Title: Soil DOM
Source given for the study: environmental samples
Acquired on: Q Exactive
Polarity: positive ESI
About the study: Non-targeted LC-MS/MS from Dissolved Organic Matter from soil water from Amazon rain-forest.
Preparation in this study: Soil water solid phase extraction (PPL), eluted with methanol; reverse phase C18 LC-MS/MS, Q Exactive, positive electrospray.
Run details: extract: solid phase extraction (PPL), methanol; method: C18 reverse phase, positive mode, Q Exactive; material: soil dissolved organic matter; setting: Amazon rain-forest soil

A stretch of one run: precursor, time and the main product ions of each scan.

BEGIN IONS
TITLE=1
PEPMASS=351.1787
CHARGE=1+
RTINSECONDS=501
97.0645 371
107.0851 347
145.1007 387
163.1113 678
173.0954 364
185.1313 399
187.1110 336
191.1060 464
219.1363 366
231.1373 332
241.1580 320
247.1314 520
259.1681 589
269.1529 336
277.1794 344
287.1633 745
305.1735 356
351.1778 999
END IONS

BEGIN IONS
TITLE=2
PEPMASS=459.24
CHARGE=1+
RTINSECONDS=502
95.0853 460
107.0850 482
119.0851 444
121.1004 478
123.0803 430
133.1009 385
135.0800 378
145.1003 469
147.0796 395
149.0959 531
159.1164 398
161.0954 381
175.1111 374
177.0900 407
187.1105 335
381.2062 542
441.2198 803
459.2418 999
END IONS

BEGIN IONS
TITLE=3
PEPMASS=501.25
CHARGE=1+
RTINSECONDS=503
81.0698 611
95.0851 583
107.0851 999
109.0644 627
119.0849 772
121.1005 924
123.0797 712
133.1004 816
135.0797 830
145.1005 743
149.0958 711
159.0798 806
159.1162 705
161.0958 702
173.0954 642
175.1113 728
185.1318 638
203.1055 574
END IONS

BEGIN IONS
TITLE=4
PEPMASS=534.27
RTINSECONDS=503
95.0851 721
107.0850 720
121.1007 657
133.1007 814
135.0801 704
145.1006 895
147.1162 620
159.1162 661
161.0955 665
173.0955 717
175.1118 869
215.1422 614
231.1371 702
471.2278 832
481.2209 692
499.2202 999
499.2674 923
517.2339 861
END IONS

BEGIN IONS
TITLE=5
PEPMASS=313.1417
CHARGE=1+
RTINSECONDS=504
211.1105 92
235.1107 174
237.0900 211
251.1057 106
252.1129 176
253.1209 192
255.1004 891
259.1098 49
277.1209 307
280.1079 31
293.1149 44
295.1313 999
313.1421 620
END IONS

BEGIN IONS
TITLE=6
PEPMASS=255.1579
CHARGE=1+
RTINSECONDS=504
95.0851 45
109.1007 161
125.0955 44
135.0797 37
137.0955 62
139.0747 116
149.1319 113
151.1475 106
167.1423 82
191.1422 45
193.1577 37
195.1371 999
255.1579 105
END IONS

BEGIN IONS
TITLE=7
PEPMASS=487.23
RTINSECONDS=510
107.0851 342
109.0646 258
109.1008 368
119.0853 268
121.1006 335
123.0799 280
133.1006 323
135.0795 379
145.1005 320
147.1163 289
149.0957 289
159.1161 276
161.0956 320
171.1160 259
175.1113 261
187.1109 279
191.1061 274
487.2250 999
END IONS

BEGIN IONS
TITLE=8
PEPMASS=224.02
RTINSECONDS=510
113.9632 8
136.0208 16
141.9579 11
148.0208 117
159.9684 11
162.0365 116
166.9851 126
167.9929 222
179.9929 23
181.0005 51
182.0084 158
190.0311 23
191.0389 27
224.0189 999
END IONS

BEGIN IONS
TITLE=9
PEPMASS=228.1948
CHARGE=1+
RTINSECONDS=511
79.0541 68
81.0697 258
83.0853 73
91.0538 57
93.0695 67
95.0851 353
97.0643 54
105.0695 67
109.1007 70
119.0850 110
133.1006 114
135.1161 57
161.1319 198
178.1583 55
179.1423 76
196.1687 255
211.1684 133
228.1950 999
END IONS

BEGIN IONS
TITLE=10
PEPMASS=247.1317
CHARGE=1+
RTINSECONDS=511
168.0926 35
169.1004 577
171.0796 121
183.1160 294
187.1109 99
193.1002 53
196.0872 39
211.1108 999
229.1213 253
247.1317 814
END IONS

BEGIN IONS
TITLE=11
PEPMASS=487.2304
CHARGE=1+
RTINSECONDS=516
81.0697 790
95.0852 986
105.0695 697
107.0850 965
109.1009 711
119.0850 825
121.1006 949
123.0800 726
133.1007 999
135.0799 931
137.0955 722
145.1009 817
161.0953 934
173.0959 856
175.1111 695
189.0899 873
199.1107 719
469.2606 998
END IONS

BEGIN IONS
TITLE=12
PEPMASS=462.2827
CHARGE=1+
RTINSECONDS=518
96.0440 139
138.0907 272
166.0856 175
185.1315 167
209.1317 120
213.1266 70
231.1371 67
245.1526 218
255.1366 71
348.2308 284
366.2417 150
376.2256 155
394.2362 138
408.2523 81
412.2467 286
426.2622 999
444.2733 381
462.2851 278
END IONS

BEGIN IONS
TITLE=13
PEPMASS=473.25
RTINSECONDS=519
95.0852 913
105.0695 672
107.0850 988
109.0645 796
109.1008 685
119.0851 677
121.1006 757
123.0800 742
133.1004 647
145.1008 686
149.0956 727
157.1004 649
161.0951 983
173.0953 642
175.1110 837
187.1111 686
231.1374 698
455.2421 999
END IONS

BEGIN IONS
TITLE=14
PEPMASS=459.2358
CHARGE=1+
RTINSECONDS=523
81.0699 255
95.0852 349
107.0849 302
119.0850 347
121.1008 252
133.1007 243
135.0802 335
147.0799 289
159.1163 286
161.0959 243
173.0956 228
177.0904 236
187.1107 253
283.1680 314
339.1947 999
381.2044 410
399.2146 685
441.2181 321
END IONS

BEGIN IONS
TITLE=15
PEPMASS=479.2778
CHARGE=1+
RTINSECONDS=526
95.0488 44
95.0852 57
109.0643 76
121.1007 45
123.0803 57
135.0800 46
147.1162 42
149.0957 36
161.0954 113
171.1167 37
173.0957 69
189.0902 54
189.1265 167
203.1421 132
213.1262 214
231.1370 999
443.2564 452
461.2690 141
END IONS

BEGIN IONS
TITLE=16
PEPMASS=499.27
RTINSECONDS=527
81.0697 256
95.0852 282
103.0385 266
107.0850 367
119.0851 388
121.1007 374
123.0798 293
135.0795 332
135.1165 296
145.1005 350
149.0957 302
159.1161 333
161.0953 360
165.0900 259
175.1111 265
187.1108 271
392.2708 306
499.2672 999
END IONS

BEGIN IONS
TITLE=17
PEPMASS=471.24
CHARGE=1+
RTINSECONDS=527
95.0852 250
107.0849 219
119.0852 188
121.1010 190
133.1008 165
137.0953 222
145.1007 170
159.1160 205
161.0954 100
163.1113 99
171.1162 158
175.1111 164
185.1323 101
189.1257 137
203.1060 102
407.2185 171
453.2704 119
471.2375 999
END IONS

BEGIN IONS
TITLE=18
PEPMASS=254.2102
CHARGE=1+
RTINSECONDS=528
81.0697 152
83.0853 83
95.0851 299
97.1008 76
107.0849 80
109.1006 251
121.1006 171
124.1116 72
135.1161 162
138.1272 128
152.1428 134
166.1583 111
191.1788 171
208.2048 380
209.1895 80
226.2164 73
236.2005 101
254.2106 999
END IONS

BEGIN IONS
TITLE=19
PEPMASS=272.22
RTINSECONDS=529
81.0696 81
83.0854 37
95.0851 126
109.1007 115
121.1002 34
135.1163 120
149.1321 89
152.1430 80
177.1260 37
191.1782 81
195.1369 444
208.2047 177
236.1999 48
237.1489 41
237.1843 37
254.1239 48
254.2104 999
255.1574 291
END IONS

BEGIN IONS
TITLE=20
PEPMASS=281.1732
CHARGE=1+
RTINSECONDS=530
107.0849 139
119.0851 173
133.1006 148
145.1006 152
159.1162 331
161.0953 257
161.1318 303
163.1110 999
175.1472 271
185.1317 415
203.1421 749
213.1267 235
221.1524 148
223.1317 250
231.1369 434
249.1474 296
263.1628 444
281.1731 375
END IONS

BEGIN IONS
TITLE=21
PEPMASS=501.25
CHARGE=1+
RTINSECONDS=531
95.0851 313
107.0851 349
109.1005 266
119.0851 333
121.1006 383
133.1006 327
135.0800 294
145.1004 321
147.1160 269
159.1160 238
161.0957 335
171.1157 240
173.0954 257
173.1316 314
175.1111 235
231.1369 265
483.2796 241
501.2440 999
END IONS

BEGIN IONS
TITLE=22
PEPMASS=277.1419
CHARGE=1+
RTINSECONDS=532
173.0956 22
175.1109 108
198.1028 33
199.1108 152
201.0898 32
209.0948 21
210.1032 42
213.1266 139
215.1423 35
217.1213 91
226.0980 155
233.1526 30
241.1212 682
259.1315 378
277.1421 999
END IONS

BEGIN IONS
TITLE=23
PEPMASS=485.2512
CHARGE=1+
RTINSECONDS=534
81.0699 259
95.0851 231
107.0853 225
119.0852 293
121.1005 275
123.0799 231
133.1006 232
135.0799 221
145.1010 240
157.1006 281
161.0957 303
173.0955 219
175.0745 227
187.1105 228
189.1268 235
201.1266 229
203.1055 229
485.2568 999
END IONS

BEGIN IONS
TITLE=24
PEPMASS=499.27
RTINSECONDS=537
93.0695 237
95.0850 350
107.0850 397
119.0850 354
133.1004 326
135.0800 265
135.1162 332
145.1006 289
157.1006 313
159.1162 333
161.0954 245
163.1115 265
173.1319 244
175.1113 251
187.1103 251
215.1058 260
215.1426 259
499.2764 999
END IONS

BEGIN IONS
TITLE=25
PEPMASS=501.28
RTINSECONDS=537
95.0852 876
107.0850 835
109.0644 736
109.1007 988
119.0850 834
121.1007 721
123.0799 607
133.1005 836
137.0957 613
147.0803 638
149.0954 746
159.1163 868
161.0956 999
161.1319 645
171.1158 762
175.1108 618
185.1314 626
191.1058 682
END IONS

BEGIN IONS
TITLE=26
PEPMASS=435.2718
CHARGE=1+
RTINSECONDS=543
83.0489 587
95.0488 350
95.0851 637
107.0850 597
109.0642 370
109.1007 406
121.1005 389
123.0799 691
135.0798 858
137.0954 539
149.0955 419
151.1111 433
161.0952 363
163.1110 445
165.0904 434
175.1109 346
399.2517 999
417.2642 597
END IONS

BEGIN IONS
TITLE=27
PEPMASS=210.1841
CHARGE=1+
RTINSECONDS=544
79.0541 21
81.0696 100
83.0853 66
84.0805 21
85.0643 17
86.9554 21
93.0695 36
95.0851 151
97.1010 31
107.0849 26
109.1006 60
119.0853 24
121.1008 32
133.1005 20
163.1476 32
175.1471 22
192.1735 31
210.1843 999
END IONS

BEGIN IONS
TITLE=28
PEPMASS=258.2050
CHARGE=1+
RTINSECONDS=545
81.0696 86
83.0852 68
93.0694 37
95.0850 73
97.1007 51
107.0849 81
121.1005 64
163.1473 220
173.1316 86
180.1737 238
181.1577 102
198.1841 41
208.1685 65
226.1790 999
END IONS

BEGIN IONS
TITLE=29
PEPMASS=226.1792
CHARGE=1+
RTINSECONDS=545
81.0696 222
83.0853 205
93.0694 109
95.0851 203
97.0644 57
97.1007 145
107.0850 155
121.1006 138
124.1114 79
138.1270 58
162.0066 57
163.1474 318
173.1317 85
180.1738 709
181.1578 116
198.1841 85
208.1685 90
226.1792 999
END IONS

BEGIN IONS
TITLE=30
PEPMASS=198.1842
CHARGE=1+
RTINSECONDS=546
81.0697 94
83.0854 391
91.0538 999
97.0643 53
97.1009 245
100.0750 60
106.0646 50
107.0851 147
111.0795 49
114.0906 46
121.1007 68
127.0029 41
128.1060 54
133.9669 80
163.1476 448
181.1578 226
194.8622 40
198.1841 866
END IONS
